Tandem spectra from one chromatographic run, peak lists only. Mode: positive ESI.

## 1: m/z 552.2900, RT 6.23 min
ProductMz, norm. int.
134.0511, 723
341.2489, 894
355.2621, 999
365.1150, 828
438.3696, 947
452.2130, 815
457.3377, 762
462.3581, 855
463.2941, 894
537.2051, 762

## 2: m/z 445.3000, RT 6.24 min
ProductMz, norm. int.
114.0926, 999
155.1306, 278
196.1693, 327
209.1674, 241
210.1550, 457
213.1957, 199
268.2154, 508
324.7500, 205
326.2852, 382
439.3715, 412

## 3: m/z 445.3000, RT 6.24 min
ProductMz, norm. int.
114.0931, 999
148.1208, 262
155.1290, 370
182.1577, 305
196.1770, 286
207.0696, 258
209.1695, 450
213.1993, 351
268.2168, 668
326.2822, 254

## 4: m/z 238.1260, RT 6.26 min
ProductMz, norm. int.
137.0971, 68
180.0813, 999
180.0912, 339
181.0780, 86
181.0874, 198
194.0970, 76
222.1241, 99
222.1383, 182
223.1361, 686
238.1259, 67

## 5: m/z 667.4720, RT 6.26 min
ProductMz, norm. int.
269.1149, 107
397.3187, 120
425.8251, 109
481.8789, 194
594.9503, 164
602.4451, 153
658.4828, 415
658.9569, 107
658.9822, 457
667.4756, 999

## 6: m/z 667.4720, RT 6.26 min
ProductMz, norm. int.
228.1573, 147
228.1689, 131
453.8358, 205
595.4532, 185
601.9444, 211
634.3248, 133
658.4855, 490
658.9780, 999
659.4713, 165
659.4988, 163

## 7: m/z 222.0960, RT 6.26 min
ProductMz, norm. int.
91.0541, 54
147.0084, 147
153.0695, 59
191.0708, 68
204.0916, 87
206.0974, 232
207.1044, 999
208.1094, 117
220.1069, 68
220.1177, 70

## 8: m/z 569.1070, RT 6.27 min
ProductMz, norm. int.
149.0209, 48
207.0672, 218
229.0470, 999
230.0513, 53

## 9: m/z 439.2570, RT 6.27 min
ProductMz, norm. int.
238.2161, 244
256.2281, 999
257.2333, 132
439.2632, 37

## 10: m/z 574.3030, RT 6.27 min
ProductMz, norm. int.
114.0879, 907
125.1040, 814
227.1415, 953
244.1644, 769
244.2099, 999
286.1244, 799
331.8978, 938
396.7332, 846
489.8544, 738
492.2405, 769

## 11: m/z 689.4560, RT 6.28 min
ProductMz, norm. int.
241.1553, 515
506.2070, 515
537.4075, 422
547.2021, 412
552.2767, 443
561.8521, 474
618.4780, 783
628.0123, 999
636.3620, 381
667.4828, 409

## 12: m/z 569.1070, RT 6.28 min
ProductMz, norm. int.
149.0247, 84
207.0639, 166
208.0724, 34
229.0477, 999
230.0526, 57
285.0784, 41
363.0695, 31

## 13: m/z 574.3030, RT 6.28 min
ProductMz, norm. int.
147.0769, 402
207.0658, 436
210.1533, 661
265.1226, 482
359.7868, 999
371.0735, 395
389.1729, 798
475.3862, 489
509.4058, 597
556.3808, 532

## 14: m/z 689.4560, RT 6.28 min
ProductMz, norm. int.
101.0652, 830
259.1517, 845
293.2031, 814
369.2120, 999
378.2712, 707
461.2264, 876
573.9282, 906
647.3199, 860
677.7957, 845
682.0080, 937

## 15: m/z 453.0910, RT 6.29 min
ProductMz, norm. int.
149.0234, 506
189.0566, 35
207.0655, 345
247.0596, 344
265.1087, 372
266.1133, 35
287.0898, 49
305.0990, 999
306.1032, 88

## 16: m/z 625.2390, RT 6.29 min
ProductMz, norm. int.
293.0917, 42
307.0954, 86
325.1066, 999
326.1115, 132
351.0883, 410
352.0853, 52
462.1909, 258
463.1907, 84
468.8251, 39
625.2419, 89

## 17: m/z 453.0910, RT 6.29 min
ProductMz, norm. int.
149.0234, 502
207.0656, 372
247.0578, 338
265.1081, 392
266.1132, 39
287.0888, 56
305.0999, 999
306.1036, 89

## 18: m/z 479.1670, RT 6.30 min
ProductMz, norm. int.
114.0909, 270
145.0782, 173
149.0307, 237
215.0478, 159
258.0892, 187
292.1280, 242
338.1274, 171
377.1542, 205
407.7982, 182
435.2038, 999

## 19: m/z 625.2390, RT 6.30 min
ProductMz, norm. int.
293.0845, 104
307.0922, 89
325.1068, 999
326.1129, 225
327.1324, 58
351.0771, 147
351.0886, 309
352.0979, 79
462.1935, 346
463.1924, 112

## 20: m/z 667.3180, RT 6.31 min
ProductMz, norm. int.
146.0571, 494
219.1188, 305
236.1260, 274
247.1075, 999
428.1735, 263
428.1940, 411
435.1242, 393
604.2479, 287
620.8471, 296
649.2158, 482

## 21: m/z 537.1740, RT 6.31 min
ProductMz, norm. int.
207.0721, 329
215.0618, 628
228.1674, 329
229.0488, 536
231.1325, 379
254.1750, 329
323.1492, 999
345.1221, 379
356.0739, 423
363.1387, 447

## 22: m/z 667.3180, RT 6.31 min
ProductMz, norm. int.
146.0656, 401
247.1096, 999
383.1719, 333
419.8544, 256
422.1188, 370
428.1731, 274
461.1313, 274
586.1729, 292
618.8052, 274
658.4942, 868

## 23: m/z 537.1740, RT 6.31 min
ProductMz, norm. int.
276.0969, 405
313.1253, 405
323.1506, 999
358.9114, 392
363.1066, 371
380.2666, 452
423.2045, 398
433.1548, 784
433.3028, 425
455.3438, 432

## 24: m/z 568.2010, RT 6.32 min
ProductMz, norm. int.
207.0708, 297
229.0480, 999
232.0672, 213
232.0786, 395
265.1108, 138
330.1407, 171
359.1517, 244
359.1657, 157
421.1103, 519
551.2209, 159

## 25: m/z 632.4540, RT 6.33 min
ProductMz, norm. int.
219.7470, 999
324.7564, 669
354.2348, 844
378.7548, 556
423.8138, 587
573.2333, 536
585.4370, 536
606.9042, 546
609.8903, 567
622.8716, 855

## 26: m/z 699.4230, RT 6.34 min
ProductMz, norm. int.
100.1145, 64
351.2057, 58
369.1963, 999
370.2030, 206
448.3697, 73
627.8354, 55
680.6640, 57
681.9658, 68
682.4554, 79
683.4665, 87

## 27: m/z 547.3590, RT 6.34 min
ProductMz, norm. int.
114.0922, 467
149.0257, 999
149.0343, 568
196.1737, 614
207.0721, 380
228.1645, 614
411.1618, 376
512.2946, 641
530.2771, 658
530.3031, 573

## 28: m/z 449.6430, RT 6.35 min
ProductMz, norm. int.
96.0815, 367
114.0895, 802
114.0976, 494
149.0230, 515
184.1819, 439
196.1753, 956
207.0633, 999
210.1543, 540
228.1659, 407
229.0504, 374

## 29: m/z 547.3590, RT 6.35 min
ProductMz, norm. int.
114.0895, 328
207.0669, 999
267.1732, 323
279.1308, 638
293.2280, 266
412.2082, 266
427.3121, 433
530.2184, 257
530.3188, 790
541.4172, 381

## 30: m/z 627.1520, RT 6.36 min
ProductMz, norm. int.
149.0243, 250
207.0610, 106
207.0705, 65
265.1076, 999
363.0602, 54
363.0720, 71
375.1013, 59
403.1011, 648
404.1046, 75
511.1572, 174

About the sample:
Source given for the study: cover crops
Preparation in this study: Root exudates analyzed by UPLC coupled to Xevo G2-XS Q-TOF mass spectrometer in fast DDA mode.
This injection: material: root exudate
Project: CoverCrop RootExudates LCMS/MS DDA
